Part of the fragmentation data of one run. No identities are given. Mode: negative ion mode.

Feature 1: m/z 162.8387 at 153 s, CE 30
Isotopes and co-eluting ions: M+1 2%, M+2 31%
# ProductMz	Relative
44.9981	1
59.0137	1
73.0294	1
91.0552	2
119.0499	1
162.8386	100

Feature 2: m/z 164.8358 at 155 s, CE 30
# ProductMz	Relative
72.9936	2
119.0501	2
147.0451	14
164.8358	100

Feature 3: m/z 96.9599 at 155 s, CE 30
# ProductMz	Relative
45.0637	1
75.0550	1
78.9589	13
96.9600	100

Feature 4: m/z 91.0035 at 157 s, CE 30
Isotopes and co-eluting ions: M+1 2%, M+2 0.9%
# ProductMz	Relative
44.9981	100

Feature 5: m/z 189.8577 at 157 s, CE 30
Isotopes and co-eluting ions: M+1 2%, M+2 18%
# ProductMz	Relative
61.9882	9
102.9486	12
127.8701	2
141.8679	1
143.8648	100
146.9384	4
161.8755	9
161.8920	1
189.8576	14

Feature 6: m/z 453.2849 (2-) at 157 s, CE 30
# ProductMz	Relative
102.1028	4
120.6583	3
132.4807	3
217.8605	9
263.8655	8
303.7085	3
407.2788	100
800.8870	3

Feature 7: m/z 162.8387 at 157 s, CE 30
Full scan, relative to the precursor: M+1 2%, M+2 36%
# ProductMz	Relative
44.9981	1
59.0137	1
73.0296	1
91.0549	1
119.0502	1
162.8386	100

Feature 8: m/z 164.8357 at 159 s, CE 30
# ProductMz	Relative
68.0775	2
121.0676	2
147.0446	13
164.8358	100

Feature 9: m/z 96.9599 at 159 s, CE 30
# ProductMz	Relative
78.9589	17
96.9600	100

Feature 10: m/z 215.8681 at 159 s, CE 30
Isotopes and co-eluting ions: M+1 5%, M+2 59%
# ProductMz	Relative
50.3403	5
91.7138	5
127.8700	100
129.8680	6
187.8381	4
197.3717	5

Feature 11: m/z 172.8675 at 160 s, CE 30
# ProductMz	Relative
111.0815	14
128.8778	100
134.1403	6

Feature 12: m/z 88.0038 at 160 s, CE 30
# ProductMz	Relative
41.0033	8
43.0188	93
44.0142	23
60.9929	100
88.0040	81

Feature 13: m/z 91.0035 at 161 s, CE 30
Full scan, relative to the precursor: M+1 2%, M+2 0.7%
# ProductMz	Relative
44.9981	100

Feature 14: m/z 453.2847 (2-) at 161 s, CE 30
# ProductMz	Relative
103.8170	3
123.5020	3
148.5012	3
217.8603	5
227.2018	3
263.8657	4
407.2790	100
441.6978	3

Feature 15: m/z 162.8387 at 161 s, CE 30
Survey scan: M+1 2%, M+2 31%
# ProductMz	Relative
44.9981	1
59.0137	1
73.0293	1
91.0551	2
119.0499	1
162.8386	100

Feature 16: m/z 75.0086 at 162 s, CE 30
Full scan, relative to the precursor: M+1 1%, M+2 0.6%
# ProductMz	Relative
72.9930	1
75.0086	100

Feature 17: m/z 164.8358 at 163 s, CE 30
# ProductMz	Relative
147.0449	10
164.8358	100

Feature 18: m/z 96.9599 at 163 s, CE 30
# ProductMz	Relative
54.9032	1
64.0156	1
78.9589	18
96.9601	100

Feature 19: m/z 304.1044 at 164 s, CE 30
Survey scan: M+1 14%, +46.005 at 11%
# ProductMz	Relative
70.9472	22
89.9028	21
96.0207	30
98.0352	39
102.0965	22
117.9120	22
150.1572	22
160.8422	100
174.1036	91
200.0828	99
217.1093	92
261.1009	35

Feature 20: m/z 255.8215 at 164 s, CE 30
# ProductMz	Relative
50.5198	5
52.0987	4
57.7927	4
83.3310	5
219.8449	100
219.8707	7
229.5234	4
234.0815	5

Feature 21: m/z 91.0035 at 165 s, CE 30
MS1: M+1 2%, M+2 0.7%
# ProductMz	Relative
44.9981	100

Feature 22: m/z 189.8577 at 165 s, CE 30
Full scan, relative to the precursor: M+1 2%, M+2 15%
# ProductMz	Relative
61.9882	8
102.9487	10
127.8706	1
141.8681	1
143.8648	100
146.9379	3
161.8755	9
161.8921	1
189.8577	13

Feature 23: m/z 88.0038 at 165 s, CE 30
# ProductMz	Relative
43.0189	80
44.0142	25
59.0135	10
60.9930	87
88.0040	100

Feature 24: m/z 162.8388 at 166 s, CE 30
# ProductMz	Relative
59.0138	1
79.9572	1
91.0551	1
119.0502	1
162.8387	100

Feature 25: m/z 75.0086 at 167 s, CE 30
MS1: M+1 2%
# ProductMz	Relative
72.9930	1
75.0086	100

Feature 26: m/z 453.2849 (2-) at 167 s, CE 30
# ProductMz	Relative
114.4752	4
117.0671	4
136.3641	4
154.8745	4
156.0919	4
217.8602	4
263.8645	8
407.2138	8
407.2792	100
407.7169	4
652.7095	4

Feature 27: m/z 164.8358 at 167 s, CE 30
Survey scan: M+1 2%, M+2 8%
# ProductMz	Relative
57.0804	2
147.0454	8
164.8358	100

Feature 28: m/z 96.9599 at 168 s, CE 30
# ProductMz	Relative
78.9589	14
96.9600	100

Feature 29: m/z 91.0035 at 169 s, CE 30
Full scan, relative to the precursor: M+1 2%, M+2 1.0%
# ProductMz	Relative
44.9981	100

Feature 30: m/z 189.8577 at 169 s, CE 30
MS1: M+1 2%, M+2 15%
# ProductMz	Relative
61.9883	9
102.9485	10
143.8648	100
145.8986	1
146.9378	3
161.8759	9
189.8577	13

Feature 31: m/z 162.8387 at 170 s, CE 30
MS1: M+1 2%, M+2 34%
# ProductMz	Relative
59.0138	1
79.9570	1
91.0553	1
119.0502	1
162.8386	100

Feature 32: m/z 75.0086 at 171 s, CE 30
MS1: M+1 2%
# ProductMz	Relative
72.9930	1
75.0086	100

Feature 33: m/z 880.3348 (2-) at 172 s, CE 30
# ProductMz	Relative
155.2056	2
161.0468	1
179.0559	13
227.3108	1
305.0866	3
323.0977	11
421.1740	3
444.9810	1
503.1626	4
521.2344	8
538.2620	100
539.2650	19
545.1736	3
546.1758	2
575.1851	2
582.2867	17
583.2906	3
629.1940	5
647.2031	2
850.2865	2
861.3882	2
869.2720	11
870.2773	3
910.2979	7
911.2947	3
1012.3395	7
1072.3529	24
1073.3483	8

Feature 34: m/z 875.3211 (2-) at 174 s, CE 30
# ProductMz	Relative
179.0575	7
318.0488	7
521.2358	10
538.2610	100
539.2662	19
582.2916	25
1072.3566	22
1671.6294	60
1672.6035	39
1715.6796	54
1716.6523	35

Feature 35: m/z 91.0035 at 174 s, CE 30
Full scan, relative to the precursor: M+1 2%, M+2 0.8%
# ProductMz	Relative
44.9981	100

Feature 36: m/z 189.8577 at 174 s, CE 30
# ProductMz	Relative
61.9883	10
102.9485	8
143.8648	100
146.9386	4
161.8758	9
161.8936	2
189.8579	14

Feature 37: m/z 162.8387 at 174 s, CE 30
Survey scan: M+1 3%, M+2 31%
# ProductMz	Relative
59.0137	1
79.9571	1
91.0550	1
119.0496	1
162.8386	100

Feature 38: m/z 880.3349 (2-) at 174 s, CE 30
# ProductMz	Relative
179.0556	22
180.0596	6
323.0978	14
324.1014	4
421.1734	6
503.1663	4
521.2365	8
522.2360	6
538.2619	100
539.2639	73
540.2695	26
545.1780	4
582.2905	15
583.2941	11
584.3031	5
629.1901	3
647.1974	3
869.2736	8
870.2783	9
871.2792	5
910.2944	5
912.3029	4
913.3168	3
1012.3359	4
1013.3300	5
1072.3604	11
1073.3572	19
1074.3690	18

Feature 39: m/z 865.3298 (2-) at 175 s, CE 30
# ProductMz	Relative
161.0450	12
179.0555	5
181.9152	2
318.7941	2
341.1077	3
383.1187	9
385.1312	2
413.1279	3
421.1684	3
438.2009	2
467.1408	6
474.2099	2
485.1524	8
521.2377	7
538.2610	100
539.2664	19
561.9310	2
582.2852	12
583.3002	3
605.0485	2
707.2261	8
839.2639	12
840.2695	4
850.2890	4
861.3796	4
910.3090	14
911.3069	3
1042.3370	3

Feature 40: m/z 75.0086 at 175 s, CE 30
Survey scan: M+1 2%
# ProductMz	Relative
72.9931	1
75.0086	100

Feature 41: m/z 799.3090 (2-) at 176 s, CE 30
# ProductMz	Relative
161.0450	12
179.0562	6
277.3633	2
341.1098	6
341.1833	2
345.2885	2
383.1173	4
413.1262	2
421.1732	4
467.1398	6
485.1493	4
521.2343	6
538.2616	100
539.2653	19
545.1710	2
582.2910	12
583.2902	3
688.2246	3
707.2241	11
708.2280	3
748.2451	9
749.2532	2
850.2755	7
851.2992	2
861.3903	2
862.3852	2
910.3022	24
911.2972	8

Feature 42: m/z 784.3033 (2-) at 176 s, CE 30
# ProductMz	Relative
165.1896	2
176.7827	2
179.0556	18
199.3193	2
305.0884	5
323.0986	12
404.5847	2
421.1743	3
438.2023	4
521.2343	8
538.1749	2
538.2617	100
539.2624	21
545.1707	14
546.1727	2
582.2867	11
583.2960	3
651.8083	2
677.2156	10
748.2499	12
749.2466	3
861.3654	3
1136.8005	2

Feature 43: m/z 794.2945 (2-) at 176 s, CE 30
# ProductMz	Relative
308.3572	7
308.7420	7
421.1755	6
433.9899	6
538.2612	100
539.2653	11
582.2872	29
583.2930	8
910.3080	10
1509.5852	71
1510.5896	45
1553.6270	37
1554.6039	36

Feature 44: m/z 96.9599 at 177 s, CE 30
# ProductMz	Relative
63.9670	2
78.9590	20
96.9600	100

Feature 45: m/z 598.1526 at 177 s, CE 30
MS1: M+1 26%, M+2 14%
# ProductMz	Relative
114.8676	2
117.0344	3
198.2411	2
199.0067	100
224.9857	5
242.9971	6
254.1316	2
299.8573	2
306.9578	11
370.1432	3
436.2228	4
516.1801	20
559.0801	2

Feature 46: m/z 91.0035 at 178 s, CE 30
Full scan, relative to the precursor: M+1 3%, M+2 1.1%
# ProductMz	Relative
44.9981	100

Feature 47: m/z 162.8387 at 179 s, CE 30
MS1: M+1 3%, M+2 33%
# ProductMz	Relative
59.0138	1
79.9570	1
91.0552	1
119.0499	1
162.8386	100

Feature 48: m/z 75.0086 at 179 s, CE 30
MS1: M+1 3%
# ProductMz	Relative
72.9930	1
75.0086	100

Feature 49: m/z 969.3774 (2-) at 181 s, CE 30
# ProductMz	Relative
179.0560	16
211.0357	7
242.1869	5
305.0870	4
311.0992	4
323.0976	13
355.1248	4
454.2295	8
498.2562	10
503.1585	3
545.1706	3
554.2929	26
555.2957	7
598.3186	100
599.3217	29
600.3228	4
629.1929	5
869.2762	3
1012.3339	5
1031.3281	14
1032.3330	5
1072.3546	11
1073.3535	6
1174.3865	10
1175.3885	5
1234.4080	34
1235.4088	17
1236.4093	5

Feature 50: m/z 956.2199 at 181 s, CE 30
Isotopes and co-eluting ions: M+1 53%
# ProductMz	Relative
153.1129	2
160.0399	4
162.0192	100
204.0286	9
222.0402	17
227.2890	2
246.0395	2
294.0615	4
305.0857	2
324.0711	3
366.0818	4
390.0799	2
510.1231	2
552.1360	4
570.1441	4
588.1566	6
612.1567	4
630.1643	15
715.1600	4
751.1777	3
775.1858	5
793.1968	5

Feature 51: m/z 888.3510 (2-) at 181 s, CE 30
# ProductMz	Relative
179.0557	19
186.3430	4
267.1012	5
323.0969	16
367.1601	9
411.1888	5
498.2546	6
545.1705	7
554.2949	42
555.3044	7
596.2703	7
597.2675	7
598.3191	100
599.3229	23
625.2672	5
869.2727	17
910.2910	8
1012.3328	11
1072.3605	32
1073.3601	10
1269.8751	5

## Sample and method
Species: Mus musculus
Mass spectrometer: Thermo Orbitrap Exploris 120
Run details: material: ileal contents; strain: C57BL/6J; treatment: sodium fluoride (gavage); time: 8 weeks; dose: 12 mg/kg; extract: 80% methanol-water
Title: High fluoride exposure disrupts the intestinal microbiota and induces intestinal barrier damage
